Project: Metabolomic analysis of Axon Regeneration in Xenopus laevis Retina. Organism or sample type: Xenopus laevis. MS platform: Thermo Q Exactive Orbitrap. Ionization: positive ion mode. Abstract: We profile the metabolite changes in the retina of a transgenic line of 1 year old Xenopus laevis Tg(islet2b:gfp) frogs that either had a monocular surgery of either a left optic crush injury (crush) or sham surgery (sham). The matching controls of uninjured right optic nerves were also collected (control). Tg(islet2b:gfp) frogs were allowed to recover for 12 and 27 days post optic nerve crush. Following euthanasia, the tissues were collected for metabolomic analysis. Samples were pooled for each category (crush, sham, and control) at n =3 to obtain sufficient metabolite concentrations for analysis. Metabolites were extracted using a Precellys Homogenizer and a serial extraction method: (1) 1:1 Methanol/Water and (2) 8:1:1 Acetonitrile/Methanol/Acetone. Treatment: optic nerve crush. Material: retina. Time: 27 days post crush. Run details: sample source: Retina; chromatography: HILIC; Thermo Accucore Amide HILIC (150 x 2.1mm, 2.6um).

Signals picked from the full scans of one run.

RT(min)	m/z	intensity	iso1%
3.89	304.299	5.6e5	19
3.89	353.144	5.5e5	26
3.89	146.117	5.4e5	-
3.89	337.145	5.2e5	20
3.89	279.093	4.9e5	13
3.89	282.315	4.7e5	17
3.89	144.982	4.6e5	-
3.89	135.091	4.5e5	10
3.89	360.361	4.1e5	29
3.89	256.299	4.1e5	18
3.89	626.391	3.9e5	28
3.89	132.102	3.8e5	8
3.89	300.325	3.5e5	21
3.89	342.336	3.5e5	17
3.89	141.102	3.2e5	7
3.89	118.123	3.2e5	10
3.89	277.113	3.0e5	18
3.89	246.206	2.9e5	-
3.89	182.128	2.6e5	11
3.89	542.323	2.6e5	34
3.89	125.107	2.4e5	11
3.89	368.351	2.4e5	17
3.89	544.338	2.4e5	32
3.89	226.951	2.3e5	-
3.89	224.175	2.2e5	11
3.89	169.133	2.1e5	13
3.89	580.407	1.9e5	28
3.89	167.154	1.9e5	-
3.89	146.980	1.9e5	-
3.89	590.320	1.9e5	37
3.89	194.128	1.7e5	13
3.89	337.240	1.7e5	-
3.89	391.192	1.7e5	19
3.89	340.320	1.7e5	-
3.89	620.435	1.7e5	27
3.89	296.294	1.6e5	-
3.89	371.091	1.6e5	22
3.89	346.309	1.6e5	27
3.89	302.195	1.5e5	14
3.89	273.166	1.5e5	-
